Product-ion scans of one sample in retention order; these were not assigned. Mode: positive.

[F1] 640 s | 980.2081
307.264 -- 100, 980.207 -- 94
789.445 -- 29, 308.266 -- 21
263.237 -- 17, 790.446 -- 11
133.087 -- 10, 245.226 -- 9
833.470 -- 8, 548.353 -- 7
548.857 -- 5, 309.273 -- 5
745.421 -- 5, 177.112 -- 5

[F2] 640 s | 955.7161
307.263 -- 100, 745.420 -- 24
308.267 -- 22, 263.237 -- 19
516.441 -- 14, 245.226 -- 13
133.087 -- 12, 746.422 -- 10
789.447 -- 8, 443.392 -- 7
177.112 -- 7, 309.274 -- 6
526.340 -- 5, 89.061 -- 5

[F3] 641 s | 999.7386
307.264 -- 100, 308.267 -- 21
263.237 -- 14, 133.087 -- 11
833.470 -- 9, 245.227 -- 7
177.112 -- 6, 309.274 -- 5
789.446 -- 5, 195.123 -- 5
89.061 -- 4

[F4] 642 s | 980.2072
307.263 -- 100, 980.207 -- 99
789.448 -- 28, 308.267 -- 24
263.237 -- 16, 133.086 -- 10
245.226 -- 10, 790.449 -- 10
833.476 -- 9, 548.356 -- 7
309.277 -- 6, 177.113 -- 5
976.347 -- 5, 976.679 -- 5

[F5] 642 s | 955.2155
307.263 -- 100, 745.418 -- 28
308.267 -- 24, 263.237 -- 23
133.086 -- 14, 516.442 -- 13
245.227 -- 11, 746.422 -- 10
789.445 -- 8, 309.275 -- 6
177.113 -- 6, 443.388 -- 6
526.343 -- 5, 89.062 -- 5

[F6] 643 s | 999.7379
307.264 -- 100, 308.266 -- 20
263.237 -- 15, 133.087 -- 12
245.225 -- 11, 833.474 -- 8
177.112 -- 7, 309.277 -- 6
195.123 -- 6

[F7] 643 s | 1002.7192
307.263 -- 100, 1002.721 -- 26
308.267 -- 21, 263.237 -- 13
833.472 -- 9, 133.086 -- 9
309.277 -- 7, 245.227 -- 6
195.123 -- 5, 177.112 -- 5
834.476 -- 5, 789.447 -- 4

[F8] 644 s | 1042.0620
307.264 -- 100, 308.266 -- 24
133.086 -- 16, 263.237 -- 13
177.112 -- 8, 309.276 -- 7
245.226 -- 6, 239.151 -- 6
283.176 -- 5, 89.060 -- 5
351.289 -- 4

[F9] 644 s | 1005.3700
307.263 -- 100, 1002.223 -- 44
1002.724 -- 38, 1001.718 -- 34
308.267 -- 23, 1003.223 -- 17
1003.727 -- 16, 133.085 -- 13
263.237 -- 12, 1005.362 -- 11
309.277 -- 6, 245.225 -- 6
177.112 -- 6, 89.061 -- 4

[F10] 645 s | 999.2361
307.263 -- 100, 308.267 -- 21
133.087 -- 14, 263.238 -- 12
833.474 -- 9, 245.227 -- 8
309.276 -- 6, 177.113 -- 5
789.447 -- 5, 195.122 -- 4
570.367 -- 4

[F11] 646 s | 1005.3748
307.264 -- 100, 1002.218 -- 45
1002.724 -- 40, 1001.718 -- 32
308.268 -- 20, 1003.225 -- 20
1003.732 -- 19, 133.087 -- 13
263.236 -- 8, 1005.361 -- 8
309.276 -- 7, 177.111 -- 7
245.225 -- 6, 195.124 -- 4

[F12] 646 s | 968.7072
307.263 -- 100, 308.266 -- 20
263.237 -- 15, 133.086 -- 13
789.447 -- 13, 177.112 -- 7
309.275 -- 6, 245.226 -- 6
790.453 -- 4, 195.121 -- 4
283.174 -- 4

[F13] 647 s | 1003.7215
307.264 -- 100, 1002.219 -- 47
1001.719 -- 38, 308.266 -- 23
1003.730 -- 15, 263.236 -- 14
133.085 -- 10, 309.277 -- 7
245.227 -- 7, 177.113 -- 6
833.472 -- 6, 89.061 -- 4

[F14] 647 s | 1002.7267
307.263 -- 100, 1002.722 -- 26
308.266 -- 21, 263.237 -- 13
833.468 -- 9, 133.087 -- 9
245.226 -- 9, 309.276 -- 7
177.112 -- 6, 789.443 -- 5
195.123 -- 4

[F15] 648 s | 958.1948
307.263 -- 100, 958.194 -- 98
745.422 -- 30, 308.266 -- 25
263.237 -- 19, 516.440 -- 16
133.086 -- 14, 245.227 -- 13
789.444 -- 10, 746.421 -- 10
443.387 -- 8, 526.342 -- 7
517.445 -- 7, 177.112 -- 7

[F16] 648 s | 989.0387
307.263 -- 100, 308.267 -- 22
263.237 -- 12, 133.087 -- 10
245.226 -- 6, 309.274 -- 6
177.113 -- 6, 195.123 -- 5
239.149 -- 4, 833.469 -- 4

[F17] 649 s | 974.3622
307.264 -- 100, 308.267 -- 24
789.445 -- 23, 263.237 -- 19
133.086 -- 14, 245.226 -- 9
177.112 -- 7, 790.451 -- 6
548.356 -- 6, 833.471 -- 6
89.061 -- 5, 745.419 -- 4

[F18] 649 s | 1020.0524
307.263 -- 100, 308.268 -- 25
263.237 -- 13, 1020.039 -- 12
133.086 -- 11, 245.228 -- 9
309.275 -- 7, 177.113 -- 6
195.123 -- 6, 239.151 -- 5
1016.740 -- 4, 283.176 -- 4

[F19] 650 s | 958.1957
307.263 -- 100, 958.194 -- 94
745.421 -- 30, 308.267 -- 26
263.238 -- 18, 516.441 -- 17
133.087 -- 11, 245.226 -- 11
746.425 -- 10, 789.445 -- 9
443.389 -- 8, 177.112 -- 7
309.275 -- 6, 517.445 -- 5

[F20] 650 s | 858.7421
165.091 -- 100, 858.746 -- 35
441.373 -- 28, 443.388 -- 27
307.263 -- 25, 856.729 -- 21
179.107 -- 17, 442.378 -- 11
166.095 -- 10, 429.372 -- 7
430.379 -- 7, 444.391 -- 7
308.265 -- 6, 591.438 -- 5

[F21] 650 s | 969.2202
307.263 -- 100, 308.266 -- 20
263.237 -- 14, 133.086 -- 13
789.443 -- 12, 177.111 -- 8
245.227 -- 8, 790.446 -- 5
283.177 -- 4, 195.122 -- 4

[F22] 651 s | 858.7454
165.091 -- 100, 858.745 -- 33
443.389 -- 27, 441.374 -- 25
307.263 -- 25, 179.107 -- 16
856.731 -- 14, 166.095 -- 10
442.378 -- 10, 444.391 -- 8
429.372 -- 7, 430.380 -- 6
591.442 -- 5, 308.265 -- 5

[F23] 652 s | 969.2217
307.263 -- 100, 308.266 -- 22
263.237 -- 14, 133.087 -- 13
789.446 -- 12, 245.226 -- 9
177.113 -- 7, 790.448 -- 5
89.061 -- 5, 309.276 -- 5
239.150 -- 4, 865.636 -- 4
195.125 -- 4

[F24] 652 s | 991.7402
307.263 -- 100, 308.266 -- 21
133.087 -- 12, 263.237 -- 11
245.227 -- 7, 177.111 -- 7
195.124 -- 6, 309.275 -- 6

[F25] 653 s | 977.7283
307.264 -- 100, 789.447 -- 23
308.267 -- 20, 263.236 -- 15
133.087 -- 12, 245.226 -- 12
976.011 -- 10, 790.451 -- 8
177.113 -- 7, 833.474 -- 6
309.277 -- 5, 975.674 -- 5
89.061 -- 5, 548.356 -- 4

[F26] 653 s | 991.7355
307.264 -- 100, 308.267 -- 23
263.238 -- 12, 133.086 -- 12
245.227 -- 7, 309.277 -- 6
177.113 -- 6, 195.124 -- 5
239.148 -- 5

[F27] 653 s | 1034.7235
307.263 -- 100, 308.267 -- 22
133.086 -- 13, 263.236 -- 13
1034.717 -- 12, 309.276 -- 8
177.112 -- 8, 245.227 -- 7
239.150 -- 6, 283.177 -- 5
195.123 -- 5

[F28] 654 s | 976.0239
307.264 -- 100, 789.446 -- 22
308.268 -- 21, 263.239 -- 19
133.086 -- 11, 790.448 -- 11
245.227 -- 10, 976.013 -- 9
548.355 -- 8, 833.475 -- 7
309.275 -- 6, 177.112 -- 6
745.414 -- 4, 264.239 -- 4

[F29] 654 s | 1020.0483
307.264 -- 100, 308.267 -- 18
133.086 -- 14, 263.237 -- 13
177.113 -- 7, 245.226 -- 7
309.276 -- 6, 239.149 -- 5
195.123 -- 5, 89.061 -- 5
1016.731 -- 4, 1016.232 -- 4

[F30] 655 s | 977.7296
307.264 -- 100, 789.446 -- 24
308.267 -- 21, 263.237 -- 18
245.228 -- 11, 133.086 -- 11
976.010 -- 10, 790.448 -- 10
975.681 -- 7, 833.474 -- 6
548.357 -- 6, 177.111 -- 5
309.274 -- 5, 239.150 -- 5

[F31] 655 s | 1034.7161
307.263 -- 100, 308.268 -- 20
1034.713 -- 15, 133.087 -- 13
263.237 -- 11, 245.228 -- 7
177.112 -- 6, 239.149 -- 6
309.278 -- 5, 283.174 -- 5
89.060 -- 5, 195.125 -- 4

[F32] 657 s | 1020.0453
307.264 -- 100, 308.267 -- 28
133.086 -- 16, 1020.033 -- 15
263.236 -- 14, 245.227 -- 8
309.276 -- 7, 177.113 -- 6
239.149 -- 5, 89.061 -- 5
1017.242 -- 5, 1016.734 -- 5
283.175 -- 5, 351.289 -- 4

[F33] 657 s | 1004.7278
307.264 -- 100, 1002.221 -- 47
1002.723 -- 37, 1001.720 -- 34
308.267 -- 19, 1003.224 -- 19
263.235 -- 11, 133.087 -- 10
309.276 -- 9, 1004.732 -- 8
245.228 -- 8, 177.111 -- 6
195.123 -- 4

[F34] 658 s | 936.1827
307.263 -- 100, 936.181 -- 43
308.267 -- 23, 263.239 -- 14
245.226 -- 13, 701.394 -- 13
133.086 -- 13, 177.113 -- 6
745.418 -- 6, 89.061 -- 6
311.295 -- 5, 195.124 -- 5
309.275 -- 5

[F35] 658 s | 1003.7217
307.263 -- 100, 1002.221 -- 47
1001.718 -- 36, 308.267 -- 22
1003.729 -- 18, 133.086 -- 12
263.238 -- 9, 309.278 -- 9
245.227 -- 7, 833.474 -- 5
195.124 -- 5, 239.150 -- 4
177.111 -- 4

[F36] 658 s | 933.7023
307.262 -- 100, 308.267 -- 22
263.237 -- 17, 133.086 -- 17
701.391 -- 13, 245.224 -- 10
177.112 -- 9, 745.422 -- 8
311.295 -- 7, 109.102 -- 5
161.132 -- 5, 931.643 -- 5
702.399 -- 5, 309.277 -- 5

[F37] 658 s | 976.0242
307.263 -- 100, 789.445 -- 25
308.267 -- 24, 263.237 -- 22
133.087 -- 12, 976.010 -- 12
245.227 -- 10, 790.454 -- 9
548.354 -- 7, 177.112 -- 6
833.471 -- 6, 745.421 -- 5
309.274 -- 5, 195.123 -- 4

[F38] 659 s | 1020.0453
307.263 -- 100, 308.267 -- 21
133.086 -- 15, 1020.034 -- 13
263.237 -- 11, 309.277 -- 8
239.149 -- 6, 245.227 -- 6
1016.746 -- 5, 177.112 -- 5
1016.234 -- 4, 283.173 -- 4
89.060 -- 4, 1017.242 -- 4

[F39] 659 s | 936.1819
307.263 -- 100, 936.180 -- 54
308.266 -- 27, 263.238 -- 18
133.087 -- 15, 701.396 -- 13
245.225 -- 11, 745.423 -- 9
177.113 -- 7, 311.297 -- 7
89.061 -- 6, 309.279 -- 6
795.560 -- 5, 239.150 -- 5

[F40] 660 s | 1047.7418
307.264 -- 100, 308.268 -- 23
133.088 -- 17, 263.237 -- 13
1047.750 -- 13, 245.226 -- 11
177.112 -- 9, 283.176 -- 6
1045.745 -- 6, 239.148 -- 6
89.060 -- 6, 1044.050 -- 6
327.204 -- 5, 1043.724 -- 5

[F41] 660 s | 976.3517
307.263 -- 100, 789.447 -- 26
308.267 -- 20, 263.237 -- 19
790.447 -- 10, 133.086 -- 10
976.346 -- 9, 245.227 -- 9
833.474 -- 8, 548.351 -- 6
177.112 -- 6, 548.855 -- 5

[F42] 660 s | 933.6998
307.264 -- 100, 308.268 -- 24
263.237 -- 19, 133.087 -- 16
701.395 -- 14, 245.227 -- 9
177.112 -- 7, 89.061 -- 7
702.394 -- 6, 931.990 -- 5
311.295 -- 5, 745.420 -- 5
309.278 -- 5, 283.178 -- 4

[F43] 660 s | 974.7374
307.264 -- 100, 789.445 -- 24
308.267 -- 19, 263.237 -- 17
133.086 -- 10, 245.227 -- 9
790.450 -- 8, 833.474 -- 7
548.356 -- 7, 309.275 -- 5
89.061 -- 4, 177.113 -- 4

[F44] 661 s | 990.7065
307.263 -- 100, 308.268 -- 24
133.087 -- 11, 263.236 -- 10
309.278 -- 7, 245.225 -- 6
177.112 -- 6, 195.123 -- 5
239.149 -- 5, 89.061 -- 4

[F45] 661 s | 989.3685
307.264 -- 100, 308.266 -- 23
133.086 -- 14, 263.237 -- 14
177.112 -- 7, 245.226 -- 7
309.277 -- 6, 239.150 -- 5
351.292 -- 4, 195.122 -- 4

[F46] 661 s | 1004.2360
307.264 -- 100, 1002.220 -- 51
1002.725 -- 40, 1001.717 -- 39
308.267 -- 23, 1004.229 -- 14
263.238 -- 10, 309.276 -- 9
133.087 -- 9, 177.113 -- 8
245.229 -- 7, 195.121 -- 6

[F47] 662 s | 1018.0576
307.263 -- 100, 308.268 -- 23
1015.229 -- 18, 1015.732 -- 17
1014.722 -- 16, 133.086 -- 16
263.236 -- 11, 1016.232 -- 8
309.274 -- 6, 245.225 -- 6
1014.371 -- 6, 177.113 -- 6
195.123 -- 5, 1015.035 -- 5

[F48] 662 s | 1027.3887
307.264 -- 100, 1024.739 -- 24
308.267 -- 24, 1025.241 -- 20
1025.742 -- 20, 133.086 -- 19
1024.233 -- 16, 263.236 -- 15
1023.730 -- 9, 309.275 -- 9
195.126 -- 7, 239.148 -- 7
245.228 -- 7, 177.111 -- 6

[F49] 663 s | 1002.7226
307.264 -- 100, 1002.720 -- 28
308.265 -- 22, 263.237 -- 13
309.278 -- 10, 133.087 -- 10
833.470 -- 9, 245.226 -- 8
89.061 -- 5, 834.472 -- 4
177.115 -- 4

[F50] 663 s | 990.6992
307.263 -- 100, 308.267 -- 23
990.688 -- 17, 133.087 -- 15
263.236 -- 11, 245.227 -- 7
177.114 -- 6, 309.275 -- 6
239.148 -- 5, 195.123 -- 5

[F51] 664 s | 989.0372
307.263 -- 100, 308.267 -- 24
263.236 -- 12, 133.086 -- 9
177.114 -- 8, 245.226 -- 7
309.279 -- 6, 239.149 -- 6

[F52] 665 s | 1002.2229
307.263 -- 100, 1002.222 -- 35
308.267 -- 22, 263.238 -- 16
133.087 -- 11, 833.475 -- 9
245.227 -- 9, 309.277 -- 7
177.113 -- 5, 195.122 -- 4
789.444 -- 4

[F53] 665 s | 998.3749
307.264 -- 100, 308.267 -- 17
263.237 -- 15, 133.087 -- 9
245.227 -- 8, 833.475 -- 7
309.275 -- 7, 177.113 -- 6
195.123 -- 5, 789.442 -- 5

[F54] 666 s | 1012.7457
307.264 -- 100, 308.267 -- 23
133.087 -- 16, 263.237 -- 11
177.112 -- 8, 245.227 -- 7
309.278 -- 7, 89.061 -- 5
1010.711 -- 4, 195.123 -- 4

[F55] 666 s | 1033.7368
307.263 -- 100, 308.267 -- 23
133.086 -- 13, 263.239 -- 11
177.112 -- 8, 239.151 -- 7
245.226 -- 7, 309.277 -- 6
283.173 -- 6, 351.290 -- 4
195.119 -- 4

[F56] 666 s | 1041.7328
307.264 -- 100, 308.267 -- 23
263.236 -- 14, 133.088 -- 12
245.225 -- 8, 239.151 -- 8
283.175 -- 7, 309.278 -- 7
177.112 -- 6, 89.061 -- 6

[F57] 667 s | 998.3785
307.263 -- 100, 308.266 -- 20
263.236 -- 17, 133.087 -- 11
245.226 -- 9, 177.112 -- 8
309.277 -- 8, 833.473 -- 8
195.122 -- 5, 570.366 -- 4
89.060 -- 4

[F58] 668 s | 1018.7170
307.263 -- 100, 1015.231 -- 23
308.268 -- 21, 1015.729 -- 15
263.237 -- 14, 133.086 -- 13
1014.718 -- 9, 245.228 -- 9
1016.237 -- 9, 1016.739 -- 7
309.275 -- 6, 195.122 -- 6
177.112 -- 6, 239.150 -- 5

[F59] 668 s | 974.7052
307.264 -- 100, 789.445 -- 27
308.266 -- 20, 263.238 -- 17
245.227 -- 12, 133.086 -- 11
833.472 -- 8, 548.357 -- 8
790.452 -- 7, 177.113 -- 6
309.274 -- 5, 745.423 -- 5

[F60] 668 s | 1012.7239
307.263 -- 100, 308.267 -- 24
133.087 -- 14, 245.228 -- 11
263.237 -- 11, 309.274 -- 7
177.112 -- 6, 89.061 -- 4
1010.704 -- 4

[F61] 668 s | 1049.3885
307.264 -- 100, 1049.389 -- 20
1047.254 -- 20, 133.086 -- 19
308.266 -- 18, 1047.760 -- 18
1046.751 -- 15, 263.240 -- 12
245.229 -- 11, 309.276 -- 9
177.112 -- 8, 283.176 -- 7
1045.747 -- 6, 1046.256 -- 6

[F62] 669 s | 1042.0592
307.263 -- 100, 308.265 -- 19
133.086 -- 13, 263.238 -- 13
309.277 -- 8, 239.148 -- 7
89.060 -- 6, 283.176 -- 6
245.229 -- 5, 177.113 -- 5
195.123 -- 4, 1038.742 -- 4

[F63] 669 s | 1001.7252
307.263 -- 100, 1001.718 -- 23
308.266 -- 22, 263.237 -- 14
133.086 -- 14, 245.226 -- 10
833.473 -- 8, 309.276 -- 8
177.113 -- 5, 195.123 -- 4
999.354 -- 4

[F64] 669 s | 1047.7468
307.263 -- 100, 308.265 -- 21
1047.759 -- 19, 133.085 -- 17
263.237 -- 14, 245.225 -- 10
1045.751 -- 9, 309.278 -- 9
1043.714 -- 7, 1044.052 -- 7
239.149 -- 7, 195.125 -- 7
1044.390 -- 7, 283.177 -- 6

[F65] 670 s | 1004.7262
307.264 -- 100, 1002.221 -- 48
1002.721 -- 44, 1001.718 -- 29
1003.224 -- 28, 308.266 -- 21
1004.734 -- 12, 133.086 -- 10
263.239 -- 10, 245.227 -- 8
309.273 -- 7, 177.111 -- 6
195.123 -- 5, 239.146 -- 4

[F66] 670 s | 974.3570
307.264 -- 100, 308.267 -- 20
789.446 -- 20, 263.239 -- 16
133.087 -- 11, 245.227 -- 10
790.450 -- 9, 548.354 -- 7
177.113 -- 5, 833.475 -- 5
163.149 -- 5, 745.419 -- 4

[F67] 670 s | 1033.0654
307.263 -- 100, 308.266 -- 24
133.087 -- 17, 263.239 -- 12
177.112 -- 9, 309.276 -- 9
245.228 -- 8, 195.123 -- 7
239.145 -- 7, 283.176 -- 5
327.203 -- 4, 1029.723 -- 4
1029.373 -- 4

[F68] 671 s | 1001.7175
307.263 -- 100, 1001.718 -- 28
308.267 -- 21, 263.237 -- 15
133.086 -- 11, 245.227 -- 9
833.468 -- 8, 309.275 -- 7
89.062 -- 5, 177.110 -- 4
264.242 -- 4

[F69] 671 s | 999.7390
307.263 -- 100, 308.266 -- 18
263.235 -- 15, 133.086 -- 9
245.226 -- 7, 309.277 -- 6
833.474 -- 5, 177.112 -- 5
89.061 -- 5

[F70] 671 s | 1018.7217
307.263 -- 100, 1015.228 -- 30
1015.728 -- 22, 308.267 -- 22
263.237 -- 13, 1016.233 -- 13
1014.720 -- 12, 133.087 -- 12
245.228 -- 6, 1016.752 -- 6
177.112 -- 6, 1015.047 -- 5
309.278 -- 5, 239.151 -- 4

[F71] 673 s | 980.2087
980.207 -- 100, 307.263 -- 74
789.449 -- 22, 308.267 -- 17
263.238 -- 15, 245.227 -- 9
976.348 -- 8, 790.448 -- 8
976.676 -- 7, 133.085 -- 6
166.090 -- 5, 559.350 -- 5
309.275 -- 5, 548.355 -- 5

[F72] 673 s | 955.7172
307.263 -- 100, 745.420 -- 37
308.268 -- 24, 263.237 -- 21
245.227 -- 15, 789.448 -- 14
746.420 -- 13, 133.087 -- 9
526.343 -- 9, 177.113 -- 8
583.472 -- 7, 818.080 -- 6
516.441 -- 6, 677.453 -- 6

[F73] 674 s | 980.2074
980.208 -- 100, 307.264 -- 75
789.446 -- 20, 308.266 -- 16
263.237 -- 12, 790.451 -- 10
245.227 -- 8, 133.087 -- 7
976.344 -- 7, 976.679 -- 6
833.476 -- 5, 309.272 -- 5
166.090 -- 4, 548.353 -- 4

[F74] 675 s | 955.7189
307.264 -- 100, 745.420 -- 36
308.268 -- 21, 263.238 -- 21
245.226 -- 13, 789.445 -- 13
746.425 -- 12, 133.086 -- 11
516.442 -- 7, 526.344 -- 6
537.333 -- 6, 177.113 -- 6
526.846 -- 6, 583.477 -- 5

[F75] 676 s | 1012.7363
307.263 -- 100, 308.266 -- 15
133.086 -- 11, 263.237 -- 11
309.277 -- 8, 245.228 -- 6

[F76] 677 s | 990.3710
307.264 -- 100, 308.268 -- 24
133.086 -- 13, 263.238 -- 12
245.227 -- 9, 177.112 -- 6
195.122 -- 5, 309.278 -- 5
239.150 -- 5, 89.062 -- 5

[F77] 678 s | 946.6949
307.263 -- 100, 516.441 -- 44
263.238 -- 26, 308.267 -- 25
745.423 -- 22, 165.091 -- 20
133.087 -- 17, 245.226 -- 9
746.428 -- 9, 944.806 -- 8
177.112 -- 8, 517.444 -- 7
309.274 -- 7, 283.174 -- 5

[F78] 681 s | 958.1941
958.194 -- 100, 307.264 -- 53
745.421 -- 22, 308.267 -- 14
263.236 -- 11, 746.425 -- 10
789.449 -- 8, 583.473 -- 5
526.343 -- 5, 245.226 -- 5
537.334 -- 5, 133.087 -- 4
818.074 -- 4, 790.452 -- 4

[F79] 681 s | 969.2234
307.264 -- 100, 308.266 -- 22
263.238 -- 22, 245.225 -- 12
967.708 -- 11, 133.086 -- 11
239.149 -- 10, 789.442 -- 9
966.014 -- 8, 966.680 -- 7
309.277 -- 7, 965.676 -- 6
966.335 -- 5, 109.104 -- 5

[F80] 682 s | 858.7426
165.092 -- 100, 307.264 -- 50
858.746 -- 48, 441.372 -- 31
443.387 -- 30, 179.105 -- 23
429.376 -- 15, 308.266 -- 13
166.096 -- 13, 444.392 -- 13
442.380 -- 9, 263.238 -- 8
309.273 -- 8, 175.075 -- 6

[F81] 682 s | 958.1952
958.194 -- 100, 307.264 -- 51
745.419 -- 22, 308.267 -- 13
263.237 -- 12, 746.423 -- 9
245.226 -- 7, 789.448 -- 7
677.454 -- 6, 526.343 -- 6
818.074 -- 5, 133.087 -- 5
583.470 -- 5, 537.330 -- 4

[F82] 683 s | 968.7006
307.264 -- 100, 308.267 -- 21
263.236 -- 12, 966.007 -- 11
133.086 -- 8, 966.679 -- 7
789.438 -- 7, 245.228 -- 7
965.669 -- 7, 177.113 -- 6
966.343 -- 6, 790.444 -- 5
239.152 -- 5, 968.705 -- 5

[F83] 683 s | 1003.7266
307.262 -- 100, 1002.221 -- 41
1001.717 -- 30, 1003.736 -- 23
308.268 -- 19, 133.087 -- 12
263.238 -- 11, 309.277 -- 9
245.225 -- 7, 239.148 -- 5
177.112 -- 5, 833.468 -- 4

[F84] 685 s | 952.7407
307.263 -- 100, 745.418 -- 43
308.267 -- 20, 263.238 -- 19
789.446 -- 14, 245.226 -- 14
746.425 -- 12, 133.087 -- 9
526.344 -- 9, 950.992 -- 6
677.447 -- 5, 537.332 -- 5
309.272 -- 5, 283.176 -- 4

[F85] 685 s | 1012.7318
307.263 -- 100, 308.267 -- 19
263.238 -- 11, 133.087 -- 8
309.274 -- 7, 283.176 -- 5
1010.035 -- 5, 177.113 -- 5
89.062 -- 4, 1010.706 -- 4
245.226 -- 4

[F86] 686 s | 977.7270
307.263 -- 100, 308.267 -- 24
789.446 -- 24, 976.013 -- 21
263.236 -- 18, 975.674 -- 11
245.227 -- 9, 790.443 -- 9
133.087 -- 9, 833.468 -- 7
559.349 -- 7, 309.273 -- 6
177.111 -- 6, 548.355 -- 6

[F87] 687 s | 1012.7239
307.264 -- 100, 308.264 -- 22
263.236 -- 11, 133.085 -- 8
309.271 -- 8, 245.227 -- 6
239.149 -- 6, 177.112 -- 6
1010.711 -- 6, 1010.033 -- 6
1010.357 -- 5

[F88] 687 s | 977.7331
307.263 -- 100, 976.013 -- 27
789.444 -- 25, 308.268 -- 21
263.237 -- 19, 975.682 -- 16
133.086 -- 11, 245.227 -- 10
790.447 -- 9, 548.354 -- 8
833.470 -- 6, 89.062 -- 5
559.351 -- 5, 309.278 -- 5

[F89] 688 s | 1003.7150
307.264 -- 100, 1001.717 -- 45
308.267 -- 23, 263.239 -- 13
133.087 -- 11, 309.275 -- 10
245.228 -- 8, 177.111 -- 6
89.061 -- 5, 283.175 -- 5
905.049 -- 4, 919.595 -- 4
239.150 -- 4, 999.675 -- 4

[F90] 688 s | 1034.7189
307.263 -- 100, 1034.715 -- 42
308.266 -- 26, 133.085 -- 18
309.271 -- 12, 239.150 -- 10
89.060 -- 9, 263.239 -- 8
245.225 -- 7, 195.123 -- 7
177.112 -- 6, 283.176 -- 6
958.090 -- 5, 1032.248 -- 4

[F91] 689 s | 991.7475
307.264 -- 100, 308.267 -- 23
263.237 -- 14, 177.112 -- 8
990.236 -- 7, 245.225 -- 6
133.086 -- 6, 195.120 -- 6
989.715 -- 5, 239.150 -- 5
264.241 -- 4

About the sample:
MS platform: maXis
Study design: Untargeted LC-MS/MS metabolomics of non-fermented liquid foods and beverages such as sauces, juices, milks and sodas, from the Global FoodOmics project. Samples are ethanol extracts of diverse food items, with blanks and a standard mix as controls.
Run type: blank
Method: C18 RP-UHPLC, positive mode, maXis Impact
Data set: GFOP - Food - Plate8 normalLQ
Keywords: Global FoodOmics, GFOP, food, beverage, liquid, metabolome
Accession: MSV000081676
